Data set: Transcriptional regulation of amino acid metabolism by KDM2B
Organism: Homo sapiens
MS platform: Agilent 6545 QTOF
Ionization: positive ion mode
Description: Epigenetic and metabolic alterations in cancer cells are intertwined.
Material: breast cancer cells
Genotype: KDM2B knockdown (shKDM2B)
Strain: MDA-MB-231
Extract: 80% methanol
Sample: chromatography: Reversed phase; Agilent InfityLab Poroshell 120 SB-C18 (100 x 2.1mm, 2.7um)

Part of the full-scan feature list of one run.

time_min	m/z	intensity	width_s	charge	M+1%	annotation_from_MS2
1.66	280.1383	2.0e7	6	1	12
1.66	971.1974	6.6e6	5	1	39
1.66	262.1281	2.4e6	6	1	17	C11H20NO6+
1.68	332.5608	8.3e6	5	2	26
1.69	123.0553	1.6e7	8	1	7
1.70	150.0581	1.6e8	5	1	5
1.70	133.0317	2.4e7	5	1	5	C5H9O2S+
1.70	104.0530	6.5e6	5	-	-
1.70	176.0549	3.2e6	7	1	8
1.71	166.0530	2.4e7	7	1	5	Methionine sulfoxide, C5H11NO3S [M+H]+
1.72	172.0398	1.8e6	4	-	-
1.73	148.0425	2.6e7	8	1	5	C5H10NO2S+
1.73	247.1280	3.1e6	4	1	11	Val-Glu, C10H18N2O5 [M+H]+
1.73	81.0175	1.9e6	6	-	-
1.74	189.1230	4.1e6	4	1	8
1.76	219.0971	3.8e6	6	1	9	C8H15N2O5+
1.78	129.0180	2.7e6	6	-	-
1.79	210.0604	3.3e7	6	1	7
1.79	215.0156	1.7e7	6	1	6
1.79	249.0896	6.4e6	4	-	-
1.79	193.0339	3.1e6	6	-	-	Citric acid, C6H8O7 [M+H]+
1.79	267.1001	2.3e6	4	-	-
1.79	236.9977	1.9e6	6	-	-
1.79	147.0285	1.7e6	5	-	-
1.84	508.0018	2.2e6	25	-	-
1.85	170.0810	8.4e7	4	-	-
1.85	152.0703	4.3e6	4	1	7
1.86	470.1432	3.7e7	6	1	18
1.86	492.1242	3.6e6	6	1	18
1.87	174.1599	6.8e6	6	-	-
1.88	156.0763	2.5e6	4	-	-	C6H10N3O2+
1.90	274.0915	5.9e6	8	1	11	C11H16NO7+
1.90	328.1051	2.7e6	6	1	11
1.90	310.0945	1.8e6	6	1	13
1.92	314.0836	2.1e6	7	1	14
1.93	312.0672	3.9e6	4	1	9
1.94	130.0497	3.4e8	6	1	6
1.94	259.0926	5.2e7	5	1	12	C10H15N2O6+
1.94	152.0317	2.9e7	6	1	5
1.94	84.0449	1.7e7	6	1	5
1.94	281.0734	1.4e7	5	1	10
1.94	147.0761	2.0e6	7	-	-
1.95	203.1022	3.7e6	4	-	-	C8H15N2O4+
1.99	424.1014	1.4e7	9	1	14
2.01	162.0758	2.5e6	5	-	-	C6H12NO4+
2.05	230.1860	7.4e6	5	1	11
2.06	219.1334	1.6e7	4	1	10	C9H19N2O4+
2.06	260.1963	3.8e6	4	1	14	C12H26N3O3+
2.07	307.0831	1.4e8	6	2	26
2.07	613.1597	5.2e7	5	1	24
2.07	123.0552	4.7e7	6	1	7	C6H6N2O [M+H]+
2.07	308.0809	1.1e7	5	2	24
2.07	635.1394	3.0e6	6	1	23
2.08	190.0708	3.0e7	6	1	8
2.08	212.0526	7.2e6	6	1	8
2.08	401.1155	3.2e6	4	1	15
2.08	172.0602	2.6e6	6	-	-
2.09	235.1283	3.6e6	6	1	9
2.10	210.0425	2.0e6	5	1	6
2.12	113.0347	6.2e6	5	-	-	C4H5N2O2+
2.12	245.0764	5.5e6	4	1	9
2.13	371.1437	6.1e6	4	1	18
2.13	320.0901	2.9e6	5	1	10
2.15	182.0810	3.1e8	5	1	10
2.15	165.0544	3.3e7	5	1	10
2.15	136.0754	2.7e7	5	1	10	C8H10NO+
2.15	363.1541	1.1e7	5	1	20	C18H23N2O6+
2.15	119.0490	4.8e6	5	-	-
2.15	147.0436	4.0e6	5	-	-	C9H7O2+
2.15	91.0545	2.9e6	5	1	8
2.15	95.0494	2.7e6	5	-	-
2.16	204.0625	8.0e6	6	1	10
2.16	503.1499	3.8e6	4	1	20
2.17	322.0764	8.7e6	7	1	14	C11H16NO10+
2.17	437.1323	2.0e6	5	1	16
2.21	296.0729	6.4e6	5	1	9
2.22	344.1333	3.6e6	9	1	16
2.30	156.1382	1.8e6	4	-	-
2.33	388.1095	9.6e6	5	2	30
2.33	338.1008	6.6e6	6	1	12	C11H20N3O7S+
2.33	322.1063	6.2e6	4	1	12
2.37	86.0969	1.2e8	6	1	7
2.37	154.0836	6.4e6	6	1	7
2.38	132.1017	6.9e8	6	1	6
2.38	263.1961	6.0e6	4	1	15	C12H27N2O4+
2.40	385.1275	1.1e7	5	1	14	S-adenosylhomocysteine, C14H20N6O5S [M+H]+
2.40	247.1281	1.9e6	5	1	13	C10H19N2O5+
2.41	193.0678	5.7e6	4	2	13
2.41	401.1234	3.3e6	5	1	18
2.41	201.0651	2.4e6	6	2	15
2.49	218.1384	1.8e7	4	1	11
2.54	233.1492	2.0e6	5	1	11
2.55	132.1017	7.5e8	5	1	6
2.55	86.0969	7.7e7	5	1	7
2.55	154.0836	6.1e6	6	1	7
2.55	263.1961	5.8e6	5	1	15	C12H27N2O4+
2.58	198.0870	4.3e6	5	-	-	C8H12N3O3+
2.77	380.1121	4.7e6	6	1	13
2.78	261.1436	2.2e6	4	1	12	C11H21N2O5+
2.88	203.1387	1.8e6	5	1	10	C9H19N2O3+
2.89	294.1544	6.5e6	18	-	-
2.90	322.1065	3.7e6	4	1	11
2.92	146.0809	2.2e6	6	-	-
2.92	86.0606	1.9e6	6	-	-
2.93	268.1040	6.7e6	4	-	-
2.96	137.0456	2.5e7	5	1	6
2.96	269.0873	2.2e7	5	1	12
2.98	314.1451	3.1e6	6	1	12
2.99	284.0987	4.9e6	4	1	11
3.02	261.1438	2.7e6	5	-	-
3.08	194.0478	4.7e6	5	1	6	C6H12NO4S+
3.14	203.1388	4.5e6	5	1	9
3.46	162.0582	1.9e6	4	-	-	C6H12NO2S+
3.65	281.1124	1.7e6	4	1	14
3.80	247.1282	2.7e6	4	1	10
3.85	331.1648	1.6e7	4	1	19	C18H23N2O4+
3.85	188.0676	4.2e6	5	1	11
3.85	131.0490	4.0e6	5	-	-
3.85	149.0595	3.9e6	5	1	8
3.86	166.0861	7.8e8	5	1	9
3.86	120.0808	2.0e8	5	1	8	C8H10N+
3.86	103.0545	1.8e7	5	1	7
3.86	107.0493	3.0e6	5	1	9
3.86	95.0495	2.3e6	5	-	-
3.91	267.0969	1.7e6	4	-	-
3.94	144.0653	1.9e6	4	-	-	C6H10NO3+
4.01	144.0476	2.6e6	4	-	-
4.06	376.5680	3.7e6	5	3	60
4.09	219.1336	5.6e6	4	1	10
4.12	434.1225	2.2e6	5	1	18	C16H24N3O9S+
4.13	246.1444	5.9e6	4	1	11
4.15	328.1389	5.8e6	8	1	16
4.17	281.1492	1.7e6	4	1	16	Val-Tyr, C14H20N2O4 [M+H]+
4.19	232.1542	3.6e7	4	1	13	C11H22NO4+
4.25	260.1598	2.8e6	4	1	11	C11H22N3O4+
4.35	203.1387	1.5e7	4	1	10
4.36	237.1229	4.1e6	4	1	13
4.41	189.1230	2.0e6	4	1	8
4.44	233.1491	6.2e6	4	1	12
4.54	220.1174	1.8e8	4	1	9
4.54	261.1439	1.1e7	4	1	11
4.54	265.1754	4.7e6	4	1	10	C11H25N2O5+
4.54	291.1713	3.4e6	6	1	15
4.54	242.0992	2.9e6	4	-	-
4.54	246.1137	2.4e6	6	-	-
4.54	202.1069	2.0e6	4	1	11
4.54	243.1333	1.9e6	4	1	13
4.57	247.1285	6.6e6	5	1	11	C10H19N2O5+
4.66	195.1226	2.5e6	4	1	9
4.75	235.1107	2.2e6	4	1	10
4.89	253.1182	3.9e6	4	1	13	C12H16N2O4 [M+H]+
4.92	280.1291	3.8e6	4	1	14	asparaginyl-phenylalanine, C13H17N3O4 [M+H]+
5.02	152.1278	2.6e6	4	1	7
5.02	135.1014	1.8e6	4	-	-
5.02	180.1591	1.7e6	4	1	9
5.04	205.0970	1.5e8	5	1	12
5.04	188.0705	5.6e7	5	1	12
5.04	409.1865	9.1e6	3	1	23	C22H25N4O4+
5.04	146.0597	2.4e6	4	1	7
5.04	294.1439	2.0e6	3	1	16
5.13	146.1173	3.4e6	4	1	6	C7H16NO2+
5.19	237.1233	5.2e6	4	1	13	C12H17N2O3+
5.26	274.1758	1.9e6	4	1	13
5.27	267.1334	5.0e6	4	1	13
5.38	295.1284	9.3e6	4	1	15
5.38	208.0637	3.4e6	6	1	7
5.38	281.1125	3.0e6	4	1	14	Asp-Phe, C13H16N2O5 [M+H]+
5.38	192.0684	2.1e6	4	1	7	C7H14NO3S+
5.49	135.1014	2.6e6	4	-	-
5.51	377.1841	3.2e6	4	1	15
5.57	246.1698	3.5e6	4	1	13
5.61	231.1703	1.0e7	4	1	13	C11H23N2O3+
5.62	298.0971	2.8e7	4	1	12	5'-methylthioadenosine, C11H15N5O3S [M+H]+
5.64	261.1440	3.4e6	5	1	13	gamma-Glutamylleucine, C11H20N2O5 [M+H]+
5.65	314.0910	2.7e6	6	-	-
5.77	130.1590	2.9e6	5	1	8
5.77	180.1017	2.7e6	4	1	12
5.88	335.1049	3.7e6	4	1	17
5.91	115.0756	3.8e7	5	1	7
5.91	132.1020	4.2e6	6	-	-
5.91	97.0652	3.5e6	6	1	6
5.93	261.1439	5.7e6	4	1	12	gamma-Glutamylleucine, C11H20N2O5 [M+H]+
5.98	163.9765	4.3e6	339	-	-
5.98	196.0026	4.2e6	293	-	-
6.01	114.0914	8.5e6	5	-	-
6.04	180.0652	3.0e6	4	-	-	C9H10NO3+
6.09	338.1699	2.2e6	4	1	16
6.24	653.3051	3.7e6	4	2	63
6.26	295.1282	2.0e6	4	1	15
6.30	454.2470	1.3e7	4	2	45
6.30	300.2010	3.0e6	16	1	13	C12H26O7 [M+NH4]+
6.34	275.1599	5.4e6	5	1	13	C12H23N2O5+
6.34	442.1463	4.3e6	4	1	20	folic acid, C19H19N7O6 [M+H]+
6.42	234.1331	3.0e7	4	1	12
6.42	265.1540	7.8e6	4	1	15
6.42	305.1869	2.1e6	4	-	-
6.53	392.1811	2.6e6	5	1	20
6.53	251.6649	1.8e6	4	2	25
6.68	194.0811	7.2e6	5	1	11	C10H12NO3+
6.69	239.1387	3.1e6	5	1	13	C12H19N2O3+
6.75	245.1857	4.0e6	4	1	13
6.75	682.3295	2.3e6	4	2	61
6.79	318.1907	1.9e6	29	1	17
6.81	329.1489	4.5e6	4	1	20
6.89	344.2281	8.3e6	7	1	15	C14H30O8 [M+NH4]+
6.99	149.1171	3.5e6	6	1	7
7.03	113.0962	2.6e6	9	-	-	C7H13O+
7.06	302.2064	2.3e6	4	1	16
7.09	301.1863	4.2e6	4	2	30
7.16	245.1856	1.7e7	4	1	13
7.43	388.2537	1.6e7	5	1	18	C16H34O9 [M+NH4]+
7.54	279.1697	2.3e6	4	1	17	C15H23N2O3+
7.55	792.0747	3.1e6	4	1	4
7.55	950.2893	3.0e6	6	1	9
7.55	950.4907	2.8e6	5	1	5
7.55	950.0879	2.5e6	5	1	26
7.55	679.0649	2.4e6	6	-	-
7.55	791.9100	2.3e6	5	3	115
7.55	679.2076	2.2e6	5	-	-
7.55	594.3077	2.1e6	4	-	-
7.55	950.6921	2.0e6	6	1	4
7.55	792.4077	1.8e6	5	-	-
7.55	594.4348	1.8e6	6	-	-
7.55	678.9222	1.7e6	5	-	-
7.64	794.4110	2.2e6	6	3	72
7.65	681.2101	1.7e6	6	-	-
7.65	794.2463	1.7e6	5	3	115
7.66	953.0947	2.3e6	6	-	-
7.66	953.2905	2.3e6	6	-	-
7.66	952.8927	1.9e6	6	-	-
7.66	953.4928	1.8e6	6	-	-
7.70	394.1965	3.7e6	4	1	21
7.71	754.0632	3.1e6	6	3	101
7.71	904.6741	3.0e6	6	1	25
7.71	905.2766	2.1e6	6	-	-
7.71	647.0563	2.0e6	6	-	-
7.72	565.9247	8.1e6	5	-	-
7.72	566.0499	7.1e6	5	-	-
7.72	646.6264	6.7e6	6	-	-
7.72	565.7989	6.3e6	5	2	43
7.72	646.7689	5.5e6	6	-	-
7.72	646.4833	5.2e6	6	1	3
7.72	566.1745	4.8e6	5	-	-
7.72	646.9130	4.2e6	5	-	-
7.72	754.2300	3.8e6	6	-	-
7.72	904.8743	3.7e6	6	1	9
7.72	905.0755	3.7e6	6	1	3
7.72	565.6733	2.8e6	5	1	9
7.72	754.5642	2.3e6	6	-	-
7.72	1130.8383	2.2e6	6	1	18
7.72	646.3401	2.2e6	6	1	24
7.72	1130.5912	1.8e6	6	2	115
7.73	592.9326	6.1e6	5	-	-
7.73	593.0591	5.3e6	6	-	-
7.73	677.4944	5.1e6	6	-	-
7.73	790.2416	4.5e6	6	3	73
7.73	592.8080	4.3e6	6	2	58
7.73	948.2900	3.7e6	6	-	-
7.73	593.1832	3.7e6	6	-	-
7.73	677.3510	3.6e6	6	1	6
7.73	677.7795	3.1e6	6	-	-
7.73	677.9239	1.8e6	6	-	-
7.73	592.6828	1.8e6	6	1	12
7.74	677.6366	4.5e6	6	-	-
7.74	948.0883	4.3e6	6	1	8
7.74	790.0754	3.9e6	5	3	105
7.74	947.8887	3.5e6	6	1	28
7.74	948.4888	2.9e6	6	-	-
7.74	567.9227	1.8e6	6	-	-
7.77	465.2775	2.7e6	4	2	51
7.78	335.1061	7.2e7	5	1	18	Penicillin G, C16H18N2O4S [M+H]+
7.78	620.0351	9.5e6	5	3	105
7.78	465.5292	2.3e6	5	2	28
7.83	407.2655	1.2e7	4	1	22
7.84	204.1360	1.6e7	4	2	22
7.91	279.1704	2.0e7	5	1	16	C15H23N2O3+
7.91	432.2804	1.6e7	4	1	19
8.04	279.1701	4.0e6	4	1	16
8.15	331.9877	1.8e6	71	3	69
8.21	111.1171	1.4e7	5	1	10	C8H15+
8.21	129.1273	2.0e6	5	-	-
8.22	451.2545	2.0e6	4	1	21	C22H35N4O6+
8.29	313.1545	2.2e6	4	1	18	C18H20N2O3 [M+H]+
8.30	476.3062	1.2e7	4	1	21
8.35	571.2951	1.9e6	4	2	51
8.36	393.1729	9.1e7	4	1	22
8.39	657.7298	2.7e6	4	3	104
8.39	948.4633	1.9e6	5	1	13
8.39	948.2100	1.8e6	5	2	85
8.55	359.2283	5.5e6	4	1	15
8.57	185.1647	2.0e6	11	-	-
8.67	520.3327	7.8e6	4	1	24	undecaethylene glycol, C22H46O12 [M+NH4]+
8.72	373.2445	6.5e6	4	1	17
8.73	381.0997	2.5e6	4	2	35
8.85	366.2021	2.5e6	5	1	18	C18H28N3O5+
8.86	185.1647	1.8e6	9	1	11
8.99	564.3590	4.4e6	4	1	26	C24H54NO13+
9.01	163.1326	1.8e7	5	1	9
9.01	180.1592	7.2e6	5	1	9
9.01	208.1904	4.1e6	5	1	11
9.01	117.0911	3.8e6	5	-	-
9.17	444.2814	5.3e6	4	1	23	C20H38N5O6+
9.18	109.1014	1.1e8	5	1	10
9.18	127.1117	2.5e7	5	1	10	C8H15O+
9.18	145.1220	2.2e7	5	1	9	C8H17O2+
9.18	720.3759	4.5e6	4	3	112
9.18	162.1484	2.3e6	5	-	-	C8H20NO2+
9.18	234.1865	1.8e6	5	1	11
9.19	167.1040	2.3e6	5	1	10
9.20	702.6209	4.9e6	6	1	9
9.20	562.4983	3.7e6	6	-	-
9.20	809.0793	2.1e6	4	3	120
9.21	562.2980	5.2e6	6	-	-
9.21	702.3693	3.2e6	6	2	121
9.21	562.0988	3.2e6	6	1	11
9.21	562.6997	2.1e6	6	-	-
9.21	703.1208	1.9e6	6	-	-
9.23	381.1103	2.2e6	4	1	20
9.27	381.0997	2.0e6	4	2	31
9.27	608.3841	2.0e6	4	1	28	C26H58NO14+
9.41	366.2020	2.6e6	4	1	21
9.47	218.2109	2.9e6	4	1	14
9.50	611.2734	4.2e6	4	2	64
9.50	702.6976	2.2e6	4	3	114
9.53	353.1162	3.3e7	6	1	18
9.54	309.1260	3.1e7	6	1	17
9.54	335.2215	1.7e6	4	2	33
9.58	163.1324	7.0e6	4	1	9
9.58	208.1903	1.9e6	4	1	11
9.61	199.1800	1.2e7	7	1	12	C11H23N2O+
9.67	254.1015	1.7e6	4	1	13
9.79	191.1276	3.0e6	4	1	10	C9H19O4+
9.82	335.1050	3.7e6	5	1	17	C16H19N2O4S+
9.90	572.3135	3.1e6	5	1	23	C22H46N5O12+
9.95	292.2010	2.4e6	4	1	16
9.95	206.1383	2.2e6	6	1	10
9.95	337.2589	1.8e6	4	1	21
9.96	199.1801	5.3e6	8	1	12
10.06	355.0626	3.5e7	6	1	21
10.15	456.1261	4.1e7	5	1	23
10.22	241.2028	2.4e6	4	2	34
10.32	169.1332	3.6e6	11	-	-
10.43	456.1256	1.9e6	5	1	21
10.48	771.4387	1.3e7	4	2	91
10.48	88.0762	5.8e6	697	1	5
10.49	175.0895	2.4e6	38	-	-
10.76	456.1257	1.9e6	6	1	20
10.80	322.1858	1.7e6	5	1	15
10.82	367.1312	3.1e6	4	1	17
10.88	679.4354	1.8e6	5	1	41
10.93	456.1259	5.7e7	5	1	22
10.93	478.1080	1.8e6	5	1	21
10.99	236.0733	2.1e6	6	1	13
10.99	219.0470	1.8e6	6	1	12
11.08	367.1312	8.2e6	5	1	17
11.09	213.1956	3.0e6	5	1	12
11.34	679.4393	2.2e7	5	1	38
11.34	340.2215	1.0e7	5	2	42
11.38	367.1311	2.2e6	4	1	19
11.45	161.1532	2.8e6	5	1	11	C9H21O2+
11.45	143.1427	2.2e6	5	-	-
11.46	223.1437	1.7e6	6	1	13	C12H19N2O2+
11.48	214.0892	1.8e6	6	1	10
11.72	133.1011	2.7e6	91	1	10	C10H13+
11.84	300.2775	6.4e6	5	2	39
11.89	230.1746	1.0e7	5	1	14
11.89	212.1639	5.0e6	5	1	13	C12H22NO2+
11.89	275.2328	3.5e6	5	1	16
11.91	482.2348	2.1e6	4	1	29
11.96	246.2423	2.9e6	4	1	14	C14H32NO2+
12.00	227.2115	2.2e6	6	1	14
12.06	163.1116	1.8e7	5	1	12
12.13	227.2115	3.4e6	4	1	13
12.14	241.2269	2.2e6	5	1	14
12.22	216.1957	4.8e6	5	1	14	C12H26NO2+
12.25	191.1640	1.9e6	6	-	-
12.29	223.0959	5.2e6	5	1	14
12.29	177.0544	4.4e6	5	1	11
12.29	268.1539	1.7e6	5	1	15
12.47	241.2270	9.2e6	6	1	15
12.52	232.1904	2.7e6	5	1	12
12.62	419.2700	1.3e7	4	2	46
12.64	837.5297	2.0e7	4	1	48
12.67	268.1539	3.0e6	5	1	14
12.75	272.1849	1.8e6	5	1	15
12.80	158.1538	4.2e7	5	1	10
12.85	179.1061	3.4e6	4	-	-
12.87	289.2478	1.8e7	4	1	16
12.87	412.2613	2.2e6	4	2	39
12.88	244.1904	1.1e8	5	1	14
12.88	226.1800	4.7e7	5	1	13
12.88	258.2060	5.5e6	5	1	16
12.88	266.1718	4.1e6	5	1	13
12.88	198.1849	2.5e6	5	-	-	C12H24NO+
12.90	419.2688	1.7e8	5	2	45
12.90	837.5309	1.0e8	5	1	45
12.90	430.2593	3.1e6	5	2	45
12.92	441.7984	2.6e6	5	2	50
13.01	241.2268	2.4e6	14	1	15
13.07	228.1956	9.0e6	6	1	15	C13H26NO2+
